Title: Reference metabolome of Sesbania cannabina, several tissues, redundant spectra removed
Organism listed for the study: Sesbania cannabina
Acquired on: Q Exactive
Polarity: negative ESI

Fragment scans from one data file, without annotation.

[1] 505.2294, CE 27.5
STRONG [40-100%]: m/z 59.013
MEDIUM [10-40%]: m/z 101.023
WEAK [0-10%]: m/z 71.012	73.028	75.008	83.013	85.028	89.023	113.023	149.045	161.045	223.133	385.186	403.196	445.207

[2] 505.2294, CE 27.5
STRONG [40-100%]: m/z 59.013
MEDIUM [10-40%]: m/z 71.013	73.028	101.023	205.123	403.197	445.207
WEAK [0-10%]: m/z 83.013	85.028	89.023	99.008	99.044	113.024	119.034	143.035	161.045	165.090	223.134	241.144	385.186	403.245	404.201

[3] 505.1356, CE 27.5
STRONG [40-100%]: m/z 301.072
MEDIUM [10-40%]: m/z 107.013	134.036	149.060	151.003
WEAK [0-10%]: m/z 59.012	63.023	65.002	83.013	108.021	123.044	164.011	177.018	277.122	302.075	343.081

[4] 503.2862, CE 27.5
STRONG [40-100%]: m/z 59.013
WEAK [0-10%]: m/z 57.033	71.013	85.028	87.008	101.023	111.008	113.023	299.174	423.327

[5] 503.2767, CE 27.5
STRONG [40-100%]: m/z 110.024
MEDIUM [10-40%]: m/z 66.034	82.029	277.217
WEAK [0-10%]: m/z 68.013	94.029	111.019	111.026	120.044	122.024	136.039	140.034	153.030	164.035	182.045	460.269	503.276

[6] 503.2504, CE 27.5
STRONG [40-100%]: m/z 59.013
MEDIUM [10-40%]: m/z 71.013	85.028	101.023	113.023	281.046
WEAK [0-10%]: m/z 57.033	69.033	72.992	73.028	75.008	83.013	95.013	99.008	161.045	223.134	252.043	284.033	298.095	299.092	357.134	399.238

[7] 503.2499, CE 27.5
STRONG [40-100%]: m/z 59.013	71.013	85.028	97.065	101.023	113.023
MEDIUM [10-40%]: m/z 57.033	73.028	83.013	89.023	95.013	99.008	109.065	127.075	161.045	243.196	387.239
WEAK [0-10%]: m/z 55.018	87.008	143.034	159.029	357.228

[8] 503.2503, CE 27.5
STRONG [40-100%]: m/z 59.013	71.013
MEDIUM [10-40%]: m/z 73.028	85.028	89.023	101.023	113.023
WEAK [0-10%]: m/z 57.033	72.992	75.008	83.013	95.013	97.065	99.008	119.034	161.045	167.106	277.123	299.056	351.169	357.135	359.279

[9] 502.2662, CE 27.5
STRONG [40-100%]: m/z 61.987
MEDIUM [10-40%]: m/z 277.217
WEAK [0-10%]: m/z 78.958	110.965	245.955	305.249	445.236

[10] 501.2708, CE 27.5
STRONG [40-100%]: m/z 59.013

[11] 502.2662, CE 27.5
STRONG [40-100%]: m/z 61.987
MEDIUM [10-40%]: m/z 277.217
WEAK [0-10%]: m/z 78.958	110.965	245.955	305.249	445.236

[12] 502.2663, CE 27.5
STRONG [40-100%]: m/z 59.013	71.013	502.266
MEDIUM [10-40%]: m/z 83.049	85.028	89.023	101.023	113.023	119.034	139.076	181.123	404.192
WEAK [0-10%]: m/z 72.992	73.028	81.033	83.013	95.013	97.065	99.008	158.118	161.045	224.129

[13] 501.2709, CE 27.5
STRONG [40-100%]: m/z 59.013
WEAK [0-10%]: m/z 71.013	73.028	101.023

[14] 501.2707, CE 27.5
STRONG [40-100%]: m/z 59.013
WEAK [0-10%]: m/z 69.927	71.013	73.028	101.023	113.024

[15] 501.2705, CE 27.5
STRONG [40-100%]: m/z 59.013

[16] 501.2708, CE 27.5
STRONG [40-100%]: m/z 59.013

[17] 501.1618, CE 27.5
STRONG [40-100%]: m/z 59.013
MEDIUM [10-40%]: m/z 71.013	73.028	85.028	89.023	99.008	113.023	125.023	130.086	149.045	191.055	255.029	271.025	300.026	377.098
WEAK [0-10%]: m/z 57.033	83.013	101.023	167.035	205.050	233.045	457.170

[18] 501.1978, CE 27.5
STRONG [40-100%]: m/z 279.124
MEDIUM [10-40%]: m/z 59.013	205.123
WEAK [0-10%]: m/z 71.013	85.028	87.008	96.959	97.029	97.065	101.023	109.029	113.024	121.065	122.036	137.060	139.076	187.112	190.099	235.134	267.073	280.128	303.124

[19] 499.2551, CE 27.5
STRONG [40-100%]: m/z 59.013
WEAK [0-10%]: m/z 71.013	78.958

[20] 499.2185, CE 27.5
STRONG [40-100%]: m/z 59.012	113.023	249.061	267.072	499.219
MEDIUM [10-40%]: m/z 71.013	75.007	85.028	99.008
WEAK [0-10%]: m/z 57.033	72.992	83.012	83.049	87.008	89.023	95.013	101.023	171.117	175.024	187.148	249.149	268.076

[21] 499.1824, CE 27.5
STRONG [40-100%]: m/z 59.013	113.023	267.072
MEDIUM [10-40%]: m/z 71.013	75.007	85.028	87.008	89.023	99.008	161.133	249.061	455.192
WEAK [0-10%]: m/z 57.033	72.992	95.013	101.023	103.002	175.024	205.122	249.150	268.076	499.180

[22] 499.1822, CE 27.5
STRONG [40-100%]: m/z 59.013	113.023	249.061	267.072
MEDIUM [10-40%]: m/z 71.013	75.007	85.028	87.008	89.023	99.008	161.133	205.123	455.192	499.183
WEAK [0-10%]: m/z 57.033	72.992	73.028	95.013	101.023	103.003	117.018	175.023

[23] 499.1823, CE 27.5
STRONG [40-100%]: m/z 148.052	163.076
MEDIUM [10-40%]: m/z 59.013	71.013	457.172	499.181
WEAK [0-10%]: m/z 73.028	85.028	89.023	99.008	101.023	113.023	149.056	161.045	164.079

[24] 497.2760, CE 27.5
STRONG [40-100%]: m/z 59.013
MEDIUM [10-40%]: m/z 71.013	329.233
WEAK [0-10%]: m/z 73.028	75.007	85.028	89.023	101.023	101.060	113.023	119.034	145.029	171.102	211.134	229.144	267.072	351.130

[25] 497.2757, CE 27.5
STRONG [40-100%]: m/z 59.013
MEDIUM [10-40%]: m/z 71.013
WEAK [0-10%]: m/z 73.028	85.028	89.023	101.023	101.060	113.023	119.034	351.130	437.254	455.266

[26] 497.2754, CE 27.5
STRONG [40-100%]: m/z 59.013	71.013	73.028	101.023	275.202	497.276
MEDIUM [10-40%]: m/z 83.013	89.023	113.023	211.133
WEAK [0-10%]: m/z 72.992	85.028	99.008	119.034	131.034	143.034	149.045	161.045	276.205	293.212	437.255	455.265

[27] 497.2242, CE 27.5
STRONG [40-100%]: m/z 59.013	71.013	89.023	437.202
MEDIUM [10-40%]: m/z 73.028	85.028	96.959	101.023	113.023	131.034	149.045	161.045	305.160	438.205
WEAK [0-10%]: m/z 71.056	71.060	75.007	83.013	87.008	111.008	125.023	293.090

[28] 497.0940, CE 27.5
STRONG [40-100%]: m/z 139.039
MEDIUM [10-40%]: m/z 97.028	169.013	345.083
WEAK [0-10%]: m/z 70.060	71.049	95.049	125.024	140.043	163.039	346.085

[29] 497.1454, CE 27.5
STRONG [40-100%]: m/z 497.145
MEDIUM [10-40%]: m/z 65.002	107.013	125.023	151.003	267.072
WEAK [0-10%]: m/z 59.013	71.013	83.013	85.028	96.959	113.023	124.016	161.024	174.017	177.019	203.034	245.045	249.061	435.109	467.139	482.121

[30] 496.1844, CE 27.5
STRONG [40-100%]: m/z 59.013	71.013	89.023	99.008	496.182
MEDIUM [10-40%]: m/z 61.987	73.028	85.028	101.023	113.023	119.034	131.034	149.045	191.056	304.119	322.130	364.140	454.172
WEAK [0-10%]: m/z 160.076	161.045	203.055	284.033
